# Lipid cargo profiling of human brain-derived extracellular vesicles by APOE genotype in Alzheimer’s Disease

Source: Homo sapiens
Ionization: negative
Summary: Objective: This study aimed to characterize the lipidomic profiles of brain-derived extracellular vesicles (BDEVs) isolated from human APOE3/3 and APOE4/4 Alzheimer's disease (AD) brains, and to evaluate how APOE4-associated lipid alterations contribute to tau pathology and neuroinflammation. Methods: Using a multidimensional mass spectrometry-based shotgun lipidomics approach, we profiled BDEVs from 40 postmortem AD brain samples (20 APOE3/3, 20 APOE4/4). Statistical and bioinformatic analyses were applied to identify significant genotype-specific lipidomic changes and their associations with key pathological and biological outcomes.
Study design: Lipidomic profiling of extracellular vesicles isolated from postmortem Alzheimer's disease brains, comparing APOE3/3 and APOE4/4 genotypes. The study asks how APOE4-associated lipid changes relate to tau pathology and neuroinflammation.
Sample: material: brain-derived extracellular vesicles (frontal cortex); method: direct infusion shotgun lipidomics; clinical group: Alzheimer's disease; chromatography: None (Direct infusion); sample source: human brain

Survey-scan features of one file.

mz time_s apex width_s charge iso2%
591.952 49 1.1e5 5 - -
832.551 49 1.0e5 12 - -
727.529 49 9.1e4 11 - -
950.925 49 8.8e4 8 - -
860.674 49 8.1e4 7 - -
828.900 49 7.9e4 6 - -
722.512 49 7.6e4 17 - -
860.596 49 7.5e4 4 - -
870.949 49 6.9e4 10 - -
769.572 49 6.2e4 10 - -
856.500 49 6.2e4 5 - -
883.928 49 1.3e5 6 - -
780.534 49 1.1e5 8 - -
900.928 49 1.1e5 3 - -
604.516 49 1.1e5 7 - -
791.941 49 8.8e4 12 - -
804.939 49 8.4e4 5 - -
933.924 49 8.3e4 7 - -
822.530 49 8.1e4 9 - -
902.549 49 6.8e4 6 - -
564.331 49 6.6e4 9 - -
618.450 49 5.7e4 5 - -
918.836 50 7.4e4 7 - -
886.925 52 3.9e4 2 - -
740.539 53 5.9e4 4 - -
774.531 53 1.4e5 4 - -
911.567 53 8.5e4 4 - -
711.981 53 7.3e4 8 - -
800.510 53 7.3e4 3 - -
865.578 53 6.2e4 6 - -
668.576 53 5.9e4 5 - -
914.640 54 1.5e5 4 - -
867.596 54 1.3e5 5 - -
849.549 54 1.3e5 3 - -
556.318 54 1.3e5 4 - -
844.609 54 1.2e5 4 - -
601.526 54 9.8e4 3 - -
694.476 54 8.9e4 10 - -
709.441 54 7.1e4 4 - -
757.504 54 6.8e4 4 - -
898.510 54 6.6e4 4 - -
606.890 54 6.5e4 18 - -
973.839 54 5.8e4 4 - -
629.558 54 6.7e4 5 - -
860.675 54 6.2e4 4 - -
960.938 54 5.4e4 5 - -
860.437 57 1.4e5 4 - -
821.536 57 1.1e5 10 - -
983.922 59 1.5e5 3 - -
821.632 59 1.5e5 11 - -
695.910 59 1.5e5 9 - -
743.544 59 1.5e5 7 - -
809.434 59 1.4e5 17 - -
825.580 59 1.4e5 4 - -
651.477 59 1.4e5 3 - -
780.533 59 1.4e5 4 - -
696.608 59 1.3e5 3 - -
604.952 59 1.2e5 12 - -
861.663 59 1.2e5 4 - -
741.505 59 1.2e5 8 - -
688.950 59 1.2e5 15 - -
585.435 59 1.1e5 10 - -
752.561 59 1.1e5 5 - -
724.947 59 1.1e5 4 - -
875.678 59 1.1e5 4 - -
870.949 59 1.1e5 4 - -
778.517 59 1.0e5 4 - -
631.545 59 9.9e4 4 - -
840.534 59 8.6e4 2 - -
727.493 59 8.4e4 6 - -
870.929 59 7.9e4 12 - -
942.810 59 1.4e5 14 - -
809.518 59 1.4e5 4 - -
738.504 59 1.3e5 10 - -
976.930 59 1.2e5 10 - -
772.552 59 1.1e5 8 - -
599.321 59 9.9e4 15 - -
860.943 59 9.7e4 10 - -
585.454 59 9.4e4 3 - -
618.967 59 9.2e4 11 - -
643.555 59 8.6e4 9 - -
677.451 59 7.0e4 7 - -
745.908 59 5.6e4 5 - -
601.953 61 1.5e5 6 - -
588.957 61 1.4e5 10 - -
824.938 61 1.3e5 10 - -
658.952 61 1.3e5 13 - -
878.897 61 1.3e5 11 - -
928.894 61 1.2e5 8 - -
957.926 61 1.2e5 8 - -
636.352 61 1.2e5 13 - -
575.958 61 1.2e5 16 - -
768.442 61 1.1e5 4 - -
640.949 61 1.0e5 4 - -
704.946 61 1.0e5 14 - -
586.961 61 1.0e5 10 - -
934.945 61 9.1e4 8 - -
638.954 61 7.7e4 5 - -
668.447 61 7.5e4 11 - -
860.675 61 7.4e4 6 - -
833.932 62 1.3e5 12 - -
847.554 62 9.9e4 8 - -
826.518 62 9.1e4 12 - -
783.934 62 8.5e4 7 - -
918.836 62 8.3e4 6 - -
840.937 62 8.2e4 8 - -
804.939 62 8.1e4 11 - -
668.964 62 9.2e4 10 - -
986.917 63 1.4e5 14 - -
990.927 63 1.4e5 12 - -
917.930 63 1.3e5 6 - -
711.480 63 1.2e5 13 - -
809.553 63 1.1e5 5 - -
819.519 63 9.3e4 7 - -
618.450 63 9.1e4 12 - -
760.948 63 8.7e4 8 - -
756.938 63 8.1e4 9 - -
727.447 63 7.6e4 4 - -
840.534 63 7.2e4 8 - -
654.561 63 9.1e4 6 - -
718.444 63 8.6e4 5 - -
652.953 63 6.8e4 6 - -
828.900 64 1.4e5 8 - -
942.425 64 1.2e5 10 - -
924.932 64 9.8e4 4 - -
757.504 64 8.2e4 8 - -
800.510 64 7.3e4 5 - -
850.649 64 7.1e4 7 - -
906.929 64 5.5e4 5 - -
856.931 64 1.3e5 6 1 -
711.905 64 1.1e5 6 - -
791.543 64 1.0e5 6 - -
874.932 65 1.4e5 7 - -
924.929 65 1.4e5 6 - -
934.668 65 1.4e5 6 1 -
992.420 65 1.4e5 6 - -
811.899 65 1.4e5 9 - -
890.934 65 1.3e5 6 - -
628.912 65 1.3e5 10 - -
961.889 65 1.3e5 6 - -
994.886 65 1.3e5 10 - -
551.956 65 1.2e5 14 - -
950.925 65 1.2e5 6 - -
645.913 65 1.2e5 13 - -
801.549 65 1.2e5 6 - -
944.889 65 1.1e5 11 - -
737.494 65 1.1e5 5 - -
595.917 65 1.1e5 9 - -
880.499 65 1.0e5 10 - -
956.925 65 1.0e5 9 - -
894.891 65 1.0e5 8 - -
818.550 65 9.9e4 4 - -
836.581 65 9.4e4 12 - -
842.628 65 9.1e4 3 - -
907.929 65 9.1e4 16 - -
711.981 65 8.9e4 2 - -
745.908 65 8.6e4 2 - -
868.952 65 8.6e4 9 - -
668.447 65 8.5e4 4 - -
858.625 65 8.5e4 5 - -
733.936 65 8.4e4 6 - -
812.510 65 8.3e4 13 - -
727.529 65 8.2e4 5 - -
609.455 65 7.8e4 6 - -
682.508 65 7.4e4 4 - -
795.598 65 7.3e4 8 - -
581.435 65 1.5e5 3 - -
554.954 65 1.4e5 10 - -
911.893 65 1.4e5 6 - -
761.902 65 1.4e5 9 - -
993.426 65 1.4e5 6 - -
882.514 65 1.4e5 5 - -
883.928 65 1.3e5 10 - -
574.958 65 1.3e5 6 - -
784.939 65 1.3e5 6 - -
620.946 65 1.3e5 12 - -
832.645 65 1.1e5 10 - -
575.482 65 1.1e5 9 - -
660.555 65 9.9e4 3 - -
886.925 65 9.8e4 14 - -
875.679 65 9.2e4 7 - -
606.890 65 9.1e4 4 - -
892.428 65 9.0e4 3 - -
740.944 65 8.9e4 10 - -
788.945 65 8.8e4 15 - -
922.659 65 8.6e4 3 - -
630.961 65 8.4e4 13 - -
770.937 65 8.4e4 11 - -
658.940 65 7.5e4 3 - -
670.944 65 7.0e4 9 - -
810.946 68 3.5e4 7 - -
818.532 69 7.2e4 8 - -
968.947 69 1.2e5 12 - -
978.891 69 8.9e4 4 - -
727.447 69 8.8e4 4 - -
894.892 69 8.2e4 11 - -
643.950 69 6.9e4 2 - -
715.003 69 6.7e4 3 - -
798.553 71 1.4e5 4 - -
894.627 71 1.2e5 4 - -
744.520 71 1.1e5 6 - -
717.529 71 1.1e5 4 - -
786.567 71 1.1e5 17 - -
821.536 71 1.1e5 5 - -
808.528 71 1.0e5 7 - -
901.547 71 1.0e5 5 - -
898.510 71 9.1e4 6 - -
880.499 71 7.4e4 4 - -
627.477 71 7.3e4 4 - -
660.953 71 6.2e4 6 - -
603.477 71 6.1e4 5 - -
874.610 71 1.5e5 5 - -
867.934 71 1.4e5 2 - -
700.502 71 1.4e5 4 - -
600.947 71 1.4e5 2 - -
835.628 71 1.3e5 4 - -
678.910 71 1.3e5 3 - -
774.940 71 1.2e5 3 - -
635.450 71 1.2e5 4 - -
627.454 71 1.2e5 5 - -
599.427 71 1.2e5 2 - -
759.437 71 1.2e5 2 - -
775.534 71 1.1e5 2 - -
847.665 71 1.0e5 3 - -
709.441 71 1.0e5 5 - -
568.971 71 1.0e5 2 - -
902.606 71 9.9e4 4 - -
699.480 71 9.8e4 5 2 -
795.520 71 9.6e4 5 - -
576.450 71 8.9e4 4 - -
878.898 71 8.8e4 3 - -
737.998 71 8.6e4 4 - -
740.539 71 8.5e4 5 - -
760.949 71 8.2e4 4 - -
586.316 71 8.1e4 3 - -
765.528 71 7.8e4 3 - -
748.502 71 7.8e4 7 - -
832.646 71 7.3e4 3 - -
768.441 71 7.3e4 3 - -
558.285 71 7.1e4 3 - -
677.493 71 6.8e4 5 - -
708.947 71 6.7e4 4 - -
779.405 71 6.5e4 4 - -
681.525 71 6.0e4 5 - -
850.648 75 9.9e4 3 - -
966.921 75 7.1e4 4 - -
872.843 75 7.1e4 4 - -
754.577 75 6.4e4 5 - -
793.940 75 4.9e4 7 - -
770.954 75 4.1e4 7 - -
661.548 75 3.6e4 4 - -
922.658 75 3.5e4 5 - -
726.482 78 3.8e4 3 - -
631.509 80 7.6e4 13 - -
722.511 80 7.2e4 3 - -
862.610 82 1.3e5 5 - -
771.518 82 1.2e5 5 - -
757.504 82 9.1e4 6 - -
759.437 82 9.0e4 6 - -
741.505 82 7.8e4 9 - -
960.937 82 7.5e4 14 - -
558.284 82 7.3e4 6 - -
782.533 82 7.2e4 4 - -
589.498 82 6.9e4 10 - -
727.475 82 5.9e4 5 - -
840.937 82 5.7e4 5 - -
700.941 83 1.5e5 4 - -
721.504 83 1.5e5 5 - -
893.433 83 1.5e5 6 - -
658.527 83 1.4e5 5 - -
974.920 83 1.4e5 4 - -
809.518 83 1.2e5 7 - -
882.514 83 1.2e5 5 - -
558.333 83 1.2e5 5 - -
913.583 83 1.2e5 5 1 -
825.580 83 1.2e5 5 - -
874.610 83 1.1e5 8 - -
599.321 83 1.1e5 3 - -
739.511 83 1.1e5 8 - -
822.563 83 1.1e5 5 - -
856.538 83 1.1e5 5 - -
844.608 83 1.1e5 7 - -
763.570 83 1.0e5 5 - -
880.499 83 1.0e5 6 - -
636.352 83 1.0e5 7 - -
601.499 83 9.9e4 7 - -
670.592 83 9.4e4 7 - -
585.435 83 8.8e4 7 - -
917.929 83 8.5e4 6 - -
754.539 83 8.4e4 3 - -
821.536 83 8.2e4 5 - -
723.498 83 8.1e4 6 - -
737.998 83 8.1e4 10 2 -
752.561 83 8.0e4 11 - -
564.331 83 7.5e4 5 - -
840.534 83 7.4e4 5 - -
698.472 83 7.2e4 4 2 -
917.542 83 6.9e4 9 - -
740.944 83 6.8e4 4 - -
957.925 83 6.7e4 6 - -
618.450 83 6.3e4 6 - -
807.503 83 6.2e4 4 - -
769.504 83 6.0e4 7 - -
933.536 83 1.5e5 5 1 -
862.637 83 1.4e5 7 1 -
581.435 83 1.4e5 5 - -
848.654 83 1.4e5 5 - -
556.318 83 1.3e5 6 - -
619.417 83 1.3e5 3 2 -
708.938 83 1.3e5 6 2 -
936.941 83 1.3e5 8 - -
914.640 83 1.3e5 6 1 -
724.487 83 1.2e5 5 2 -
580.326 83 1.1e5 8 - -
900.625 83 1.1e5 8 - -
809.434 83 9.8e4 3 - -
659.520 83 9.6e4 8 - -
898.510 83 9.5e4 4 - -
677.492 83 9.3e4 5 - -
836.580 83 9.3e4 6 - -
772.552 83 9.2e4 9 - -
804.541 83 9.1e4 6 - -
861.663 83 8.6e4 5 - -
586.316 83 8.5e4 6 - -
744.520 83 8.5e4 5 - -
656.512 83 8.4e4 12 - -
826.518 83 8.3e4 10 - -
934.945 83 8.2e4 8 - -
668.964 83 7.4e4 3 - -
600.947 83 7.3e4 2 - -
711.981 83 7.2e4 5 - -
606.890 83 7.1e4 10 - -
850.524 83 7.0e4 8 - -
780.518 83 7.0e4 6 - -
875.678 83 6.8e4 7 - -
720.861 83 6.7e4 8 - -
907.929 83 6.3e4 5 - -
921.852 84 1.1e5 12 - -
566.954 85 7.3e4 12 - -
780.953 85 7.1e4 6 - -
729.565 85 5.7e4 3 - -
727.530 85 5.2e4 8 - -
695.910 86 9.2e4 7 - -
604.951 86 4.1e4 6 - -
618.967 88 4.0e4 5 - -
586.961 88 3.3e4 7 - -
739.005 89 7.6e4 5 - -
769.572 89 6.4e4 4 - -
709.441 89 5.7e4 4 - -
866.659 89 5.6e4 6 - -
904.952 89 5.5e4 6 - -
878.668 89 5.3e4 4 - -
770.954 89 5.2e4 7 - -
668.576 89 4.9e4 4 - -
942.424 89 4.8e4 5 - -
681.525 89 4.8e4 4 - -
569.443 89 4.7e4 6 - -
632.493 89 3.9e4 5 - -
668.964 89 3.2e4 6 - -
794.568 89 3.0e4 4 - -
784.939 91 2.7e4 3 - -
819.493 93 3.3e4 4 - -
574.498 94 3.5e4 7 - -
933.537 94 1.3e5 3 - -
835.628 94 1.1e5 4 - -
911.568 94 7.2e4 4 - -
943.802 94 5.8e4 3 - -
853.510 94 5.5e4 5 - -
668.576 94 5.3e4 5 - -
769.572 94 4.9e4 5 - -
940.831 94 4.8e4 10 - -
592.363 94 4.8e4 4 - -
810.946 94 4.5e4 10 - -
725.477 95 1.3e5 3 - -
700.501 95 1.3e5 3 - -
768.515 95 1.3e5 3 - -
776.943 95 1.3e5 3 - -
848.545 95 1.3e5 3 - -
877.629 95 1.3e5 3 - -
581.435 95 1.3e5 3 - -
841.581 95 1.2e5 2 - -
710.447 95 1.2e5 3 - -
786.568 95 1.2e5 3 - -
913.583 95 1.1e5 3 - -
795.520 95 1.0e5 3 1 -
934.668 95 1.0e5 3 - -
794.603 95 1.0e5 3 - -
785.554 95 9.9e4 3 - -
900.625 95 9.8e4 3 1 -
558.333 95 9.4e4 3 - -
804.541 95 9.3e4 4 - -
862.610 95 9.2e4 4 - -
803.529 95 9.0e4 3 - -
744.520 95 8.8e4 3 - -
818.583 95 7.9e4 4 - -
856.537 95 7.4e4 3 - -
700.485 95 6.9e4 6 - -
658.239 95 6.6e4 3 - -
781.537 95 6.5e4 12 - -
956.925 95 6.5e4 3 - -
